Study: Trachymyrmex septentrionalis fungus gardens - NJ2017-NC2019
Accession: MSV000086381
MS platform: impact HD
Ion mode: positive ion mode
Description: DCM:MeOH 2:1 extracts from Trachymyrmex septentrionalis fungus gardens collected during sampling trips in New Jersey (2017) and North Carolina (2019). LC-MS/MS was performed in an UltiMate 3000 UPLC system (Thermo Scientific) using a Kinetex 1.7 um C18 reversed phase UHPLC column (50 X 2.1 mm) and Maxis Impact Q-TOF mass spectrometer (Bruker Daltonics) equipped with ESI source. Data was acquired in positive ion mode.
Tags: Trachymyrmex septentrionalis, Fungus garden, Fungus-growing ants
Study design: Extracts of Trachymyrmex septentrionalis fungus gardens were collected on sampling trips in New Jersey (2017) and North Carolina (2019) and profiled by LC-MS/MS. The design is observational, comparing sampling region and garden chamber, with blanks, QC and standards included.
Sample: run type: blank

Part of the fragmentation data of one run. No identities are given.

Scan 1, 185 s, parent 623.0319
mz,intensity
125.9615,4
269.9225,5
289.9291,6
290.9142,4
309.9419,3
329.9470,3
331.9428,10
351.9497,7
353.9464,4
373.9570,4
391.9692,4
393.9627,20
395.9591,4
413.9693,13
415.9659,12
455.9821,18
457.9797,6
475.9889,20
477.9853,31
540.0039,85
541.0066,9
558.0149,29
623.0317,100

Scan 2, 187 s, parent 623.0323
mz,intensity
269.9212,4
289.9294,7
290.9133,4
291.9251,4
331.9427,11
333.9383,3
351.9501,8
353.9454,4
373.9575,4
393.9628,21
395.9594,5
413.9698,13
415.9662,11
455.9827,20
457.9794,6
475.9891,20
477.9847,34
478.9862,4
540.0032,90
541.0071,10
558.0151,29
623.0313,100

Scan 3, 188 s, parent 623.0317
mz,intensity
125.9621,4
269.9211,4
287.9341,4
289.9304,6
290.9137,4
331.9427,11
351.9497,6
353.9449,4
393.9626,20
413.9698,14
415.9654,13
455.9826,16
457.9806,5
475.9889,20
477.9846,33
540.0034,88
541.0063,11
558.0158,28
559.0175,4
623.0318,100

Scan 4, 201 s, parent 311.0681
mz,intensity
92.0147,12
108.0124,27
127.0206,4
141.0255,4
154.0358,10
155.0422,7
155.9859,36
156.0508,100
156.9879,2
157.0544,7
173.0331,8
210.0363,3
218.0045,10
230.0618,6
238.0702,2
245.0868,13
311.0689,20

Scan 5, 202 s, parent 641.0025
mz,intensity
322.1406,4
333.0520,100
334.0522,17
355.0327,5
602.0223,20
603.0164,5
622.0220,8

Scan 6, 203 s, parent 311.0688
mz,intensity
92.0149,14
108.0123,39
109.0156,2
127.0208,4
141.0261,4
154.0353,11
155.0429,7
155.9857,36
156.0512,100
156.9884,2
157.0225,2
157.0541,7
173.0347,8
218.0040,8
230.0618,4
245.0866,11
311.0688,16

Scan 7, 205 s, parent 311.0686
mz,intensity
92.0147,18
108.0124,42
110.0270,3
127.0201,4
141.0260,4
154.0351,11
155.0427,7
155.9858,29
156.0512,100
157.0226,3
157.0543,6
173.0352,8
218.0039,7
230.0624,3
245.0868,8
311.0686,13

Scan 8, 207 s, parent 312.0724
mz,intensity
92.0149,14
108.0123,34
124.0188,8
141.0278,12
154.0352,5
155.0389,7
155.9845,24
156.0513,100
173.0320,6
210.0766,5
218.0028,10
238.0662,19
245.0856,12
282.0593,7
310.0947,6

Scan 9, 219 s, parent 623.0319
mz,intensity
125.9617,4
269.9218,4
287.9333,4
289.9300,7
290.9138,4
291.9253,4
331.9421,10
351.9509,8
353.9462,4
373.9555,5
393.9627,21
395.9583,4
413.9701,14
415.9663,12
455.9821,17
457.9774,6
475.9902,23
477.9856,32
478.9843,5
540.0034,90
541.0084,9
558.0148,29
623.0319,100

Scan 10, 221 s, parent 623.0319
mz,intensity
269.9239,4
289.9291,5
329.9479,4
331.9431,10
333.9385,4
351.9501,9
353.9446,4
393.9625,20
395.9594,4
413.9696,12
415.9663,13
455.9814,19
457.9778,7
475.9893,19
477.9851,37
540.0042,90
541.0062,10
558.0150,30
623.0317,100

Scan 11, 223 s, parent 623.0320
mz,intensity
125.9620,4
269.9218,4
289.9297,7
329.9467,4
331.9429,12
351.9496,9
353.9446,4
373.9568,4
393.9621,21
395.9606,4
413.9706,14
415.9653,12
455.9821,18
457.9801,6
475.9893,19
477.9846,35
478.9829,4
540.0038,87
541.0081,9
558.0140,29
559.0182,3
623.0318,100

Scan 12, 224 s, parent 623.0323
mz,intensity
269.9215,4
289.9303,6
291.9246,4
329.9464,4
331.9434,12
351.9492,9
353.9456,4
373.9569,4
393.9632,21
413.9699,13
415.9651,12
455.9819,19
457.9783,5
475.9887,21
477.9849,39
478.9831,4
540.0039,88
541.0050,10
558.0151,30
623.0317,100

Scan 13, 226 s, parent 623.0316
mz,intensity
269.9218,4
287.9351,4
289.9290,6
290.9142,5
291.9251,4
329.9470,4
331.9430,13
333.9394,4
351.9498,9
353.9464,5
373.9545,4
393.9629,20
395.9579,4
413.9701,14
415.9657,12
455.9828,19
457.9773,6
475.9889,20
477.9855,36
540.0039,92
541.0054,9
558.0148,30
623.0317,100

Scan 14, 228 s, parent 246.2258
mz,intensity
88.0409,8
100.0422,5
106.0550,10
124.0558,10
180.1519,7
202.1971,7
226.1583,5
228.2132,24
229.2188,5
246.2256,100

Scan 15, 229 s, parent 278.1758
mz,intensity
84.0446,7
91.0194,46
105.0373,56
115.0230,12
117.0391,66
118.0426,6
129.0408,24
141.0424,8
155.0598,40
178.0546,27
179.0619,36
180.0660,5
190.0555,5
191.0637,100
192.0692,25
193.0788,17
203.0650,28
204.0724,31
205.0804,54
206.0841,9
207.0953,5
217.0817,11
218.0896,68
219.0934,10
231.0989,5
233.1143,83
234.1181,13
278.1756,42

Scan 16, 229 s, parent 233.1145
mz,intensity
91.0188,39
103.0224,5
105.0374,24
115.0235,16
117.0389,33
129.0413,16
141.0417,8
153.0431,8
155.0343,6
155.0604,24
178.0546,27
179.0607,13
189.0480,5
190.0566,20
191.0642,73
192.0699,16
193.0766,5
202.0573,20
203.0652,100
204.0712,59
205.0804,54
206.0830,7
216.0747,14
217.0823,43
218.0898,98
219.0930,14
231.0984,5
233.1150,71

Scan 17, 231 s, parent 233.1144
mz,intensity
91.0194,42
103.0216,8
105.0375,33
115.0232,7
117.0385,30
129.0415,13
141.0441,13
153.0437,6
154.0483,4
155.0595,29
178.0546,31
179.0585,9
189.0461,9
190.0565,13
191.0633,81
192.0724,17
202.0587,11
203.0646,69
204.0728,64
205.0801,53
206.0842,10
215.0681,7
216.0721,5
217.0817,39
218.0895,100
219.0923,13
231.0980,6
233.1140,52

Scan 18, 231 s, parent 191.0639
mz,intensity
135.0158,2
152.0342,4
165.0457,30
166.0482,5
168.0404,2
178.0546,5
189.0479,56
191.0633,100

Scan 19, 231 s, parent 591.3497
mz,intensity
91.0180,3
117.0373,4
148.9889,2
191.0656,2
233.1157,12
234.1170,5
278.1746,100
279.1786,18

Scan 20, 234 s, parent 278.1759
mz,intensity
84.0454,6
91.0195,55
105.0373,71
106.0402,5
115.0237,13
117.0391,79
118.0423,6
129.0409,25
141.0427,11
155.0602,45
156.0635,5
178.0547,26
179.0618,35
190.0568,6
191.0636,100
192.0697,30
193.0787,19
203.0648,30
204.0723,32
205.0800,57
206.0836,6
217.0818,12
218.0899,73
219.0935,12
231.0985,5
233.1144,72
234.1179,11
278.1749,35

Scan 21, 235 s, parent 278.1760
mz,intensity
84.0445,5
91.0190,55
105.0376,47
106.0403,6
115.0238,11
117.0391,77
118.0422,6
129.0402,15
141.0432,9
155.0591,33
156.0631,4
165.0459,4
178.0550,31
179.0622,37
191.0643,100
192.0678,27
193.0793,18
203.0665,22
204.0728,31
205.0810,54
206.0835,9
217.0818,8
218.0900,64
219.0933,8
231.0984,6
233.1145,81
234.1180,13
278.1771,31

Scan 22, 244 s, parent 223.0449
mz,intensity
73.0094,16
132.9865,6
162.9441,6
163.0077,5
169.0132,9
188.9370,4
189.0005,5
190.9794,100
192.9755,8
194.9704,5
196.9566,5
207.0123,71
208.0125,12
208.9919,90
209.9920,40
210.9908,10

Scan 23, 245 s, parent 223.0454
mz,intensity
135.0195,6
150.9987,12
169.0131,6
190.9798,44
191.9821,7
192.9745,12
207.0103,63
208.9914,100
209.9928,10
210.9912,7

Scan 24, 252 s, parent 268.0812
mz,intensity
168.0562,5
184.0900,69
185.0906,9
212.0888,66
213.0928,11
268.0815,100

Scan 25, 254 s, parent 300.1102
mz,intensity
184.0899,6
212.0873,14
213.0899,2
268.0819,100
269.0853,15
286.0934,5

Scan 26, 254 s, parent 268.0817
mz,intensity
184.0894,74
185.0928,12
196.0937,4
212.0861,49
268.0815,100

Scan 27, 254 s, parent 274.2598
mz,intensity
70.0267,2
88.0408,9
102.0583,2
106.0536,10
212.2195,1
230.2299,4
256.2476,16
257.2489,3
274.2595,100

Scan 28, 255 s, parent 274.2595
mz,intensity
70.0265,4
81.0342,2
85.0667,1
88.0401,10
89.0453,1
102.0589,3
106.0543,10
192.0715,1
230.2266,3
256.2472,17
257.2508,3
274.2590,100

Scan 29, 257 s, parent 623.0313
mz,intensity
269.9220,4
289.9303,8
290.9129,5
329.9463,4
331.9424,13
351.9501,7
353.9459,5
393.9632,21
413.9703,13
415.9657,12
455.9824,17
457.9773,7
475.9895,20
477.9853,37
478.9841,4
540.0038,91
541.0073,11
558.0140,28
623.0317,100

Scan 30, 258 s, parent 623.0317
mz,intensity
269.9213,4
274.9179,3
289.9291,6
291.9237,4
331.9429,11
333.9382,4
351.9500,8
353.9476,5
373.9565,4
393.9622,21
395.9586,4
413.9700,13
415.9653,12
455.9825,18
457.9792,6
475.9894,19
477.9850,34
540.0042,89
541.0078,11
558.0161,29
623.0317,100

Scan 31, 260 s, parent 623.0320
mz,intensity
269.9221,4
287.9333,4
289.9294,7
290.9150,4
291.9242,4
329.9459,4
331.9420,11
333.9376,4
351.9498,8
353.9453,5
373.9551,4
393.9631,21
413.9695,12
415.9658,12
455.9825,18
457.9781,5
475.9889,21
477.9847,37
540.0042,91
541.0065,10
558.0156,28
623.0316,100

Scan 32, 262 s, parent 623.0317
mz,intensity
125.9618,3
269.9232,4
289.9298,7
290.9133,5
291.9262,4
311.9377,4
329.9468,4
331.9426,12
333.9393,4
349.9546,4
351.9510,8
353.9452,4
373.9545,4
393.9634,22
413.9704,13
415.9652,13
455.9821,19
457.9795,6
475.9902,22
477.9848,35
478.9818,4
540.0046,93
541.0076,10
558.0150,29
623.0322,100

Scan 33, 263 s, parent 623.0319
mz,intensity
269.9211,4
287.9351,4
289.9300,6
290.9134,4
311.9360,4
331.9422,10
333.9365,4
351.9512,9
353.9459,4
373.9556,5
393.9633,21
395.9569,4
413.9699,14
415.9652,13
455.9831,21
457.9785,5
475.9893,21
477.9846,36
478.9856,4
540.0038,90
541.0076,11
558.0148,30
623.0314,100

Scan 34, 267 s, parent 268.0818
mz,intensity
156.0550,2
184.0898,70
185.0930,9
196.0907,2
212.0874,55
213.0903,7
240.0838,2
268.0817,100

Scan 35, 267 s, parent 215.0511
mz,intensity
72.9001,6
84.9600,11
102.9757,14
113.9330,5
120.9877,18
131.8996,5
133.8979,6
139.0005,7
184.0896,61
185.0913,6
190.0260,8
204.0421,7
212.0876,100
213.0917,13

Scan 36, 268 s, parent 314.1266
mz,intensity
184.0892,4
212.0870,10
268.0814,100
269.0848,16
286.0936,6

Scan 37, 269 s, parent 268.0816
mz,intensity
156.0556,2
184.0894,65
185.0932,8
196.0908,3
212.0871,58
213.0907,8
240.0844,2
268.0815,100

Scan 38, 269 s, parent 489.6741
mz,intensity
268.0819,8
314.0741,9
319.0862,5
328.0904,27
329.0940,3
333.1016,28
334.1009,3
342.1070,100
343.1101,11
344.1033,2
388.0989,2
489.6731,13

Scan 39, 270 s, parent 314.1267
mz,intensity
184.0897,5
212.0873,12
268.0817,100
269.0852,15
286.0938,6

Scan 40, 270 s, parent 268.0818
mz,intensity
156.0556,3
184.0896,79
185.0931,11
196.0916,3
212.0873,61
213.0909,9
240.0837,3
268.0817,100

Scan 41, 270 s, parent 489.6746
mz,intensity
268.0821,12
305.0705,3
314.0740,12
319.0885,8
328.0911,35
329.0919,3
333.1023,25
334.1046,3
342.1070,100
343.1096,13
344.1026,2
388.0974,3
390.0974,2
489.6735,10

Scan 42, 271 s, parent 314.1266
mz,intensity
184.0896,5
212.0872,12
268.0818,100
269.0851,15
286.0936,7

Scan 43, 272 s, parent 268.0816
mz,intensity
130.9708,4
184.0893,73
185.0953,7
196.0941,3
212.0867,65
213.0909,9
268.0825,100

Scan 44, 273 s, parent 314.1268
mz,intensity
184.0895,6
212.0875,12
268.0818,100
269.0842,16
270.0881,3
286.0936,6

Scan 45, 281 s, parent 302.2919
mz,intensity
88.0410,8
106.0524,14
240.2529,3
284.2801,6
285.2929,3
302.2916,100

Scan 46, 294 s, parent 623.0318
mz,intensity
269.9210,5
287.9349,4
289.9292,8
290.9140,4
331.9423,13
351.9516,10
353.9468,5
373.9548,4
393.9629,23
395.9570,5
413.9694,15
415.9657,14
455.9820,19
457.9779,7
475.9891,23
477.9845,38
478.9852,5
540.0035,98
541.0070,11
558.0143,33
623.0323,100

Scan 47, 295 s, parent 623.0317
mz,intensity
269.9223,4
287.9338,5
289.9302,6
290.9147,4
331.9449,10
333.9398,4
351.9506,7
353.9457,5
373.9568,4
393.9625,19
395.9583,4
413.9696,13
415.9666,12
455.9825,18
457.9782,7
475.9894,22
477.9852,36
540.0037,88
541.0073,8
558.0142,29
623.0317,100

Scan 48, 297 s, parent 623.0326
mz,intensity
287.9330,4
289.9300,7
290.9152,4
291.9254,4
329.9465,4
331.9427,11
333.9388,4
351.9509,9
352.9353,4
353.9449,4
393.9632,20
395.9586,4
413.9698,14
415.9663,13
455.9823,18
457.9807,6
475.9891,22
477.9851,35
540.0044,87
541.0070,10
558.0143,28
623.0319,100

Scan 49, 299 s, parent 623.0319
mz,intensity
269.9235,4
287.9346,4
289.9307,6
290.9146,4
291.9261,4
329.9495,4
331.9438,11
333.9409,4
351.9496,8
353.9476,3
373.9576,5
393.9628,21
395.9590,4
413.9702,12
415.9644,12
455.9825,16
457.9789,5
475.9901,19
477.9851,34
478.9823,4
540.0034,88
541.0052,9
558.0153,29
559.0172,4
623.0312,100

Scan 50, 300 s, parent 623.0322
mz,intensity
125.9625,5
287.9337,4
289.9300,6
290.9131,4
311.9345,4
329.9491,4
331.9425,10
351.9501,8
353.9470,4
393.9625,22
395.9586,4
413.9690,15
415.9667,12
455.9821,19
457.9785,6
475.9881,20
477.9855,35
540.0033,87
541.0068,10
558.0148,28
623.0312,100

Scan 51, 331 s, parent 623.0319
mz,intensity
269.9212,5
287.9343,4
289.9299,7
290.9140,4
329.9473,4
331.9426,12
333.9377,4
351.9497,8
353.9456,5
393.9637,21
413.9702,13
415.9666,12
455.9815,21
457.9794,7
475.9896,21
477.9854,37
478.9821,4
540.0037,91
541.0052,9
558.0159,29
559.0171,4
623.0317,100
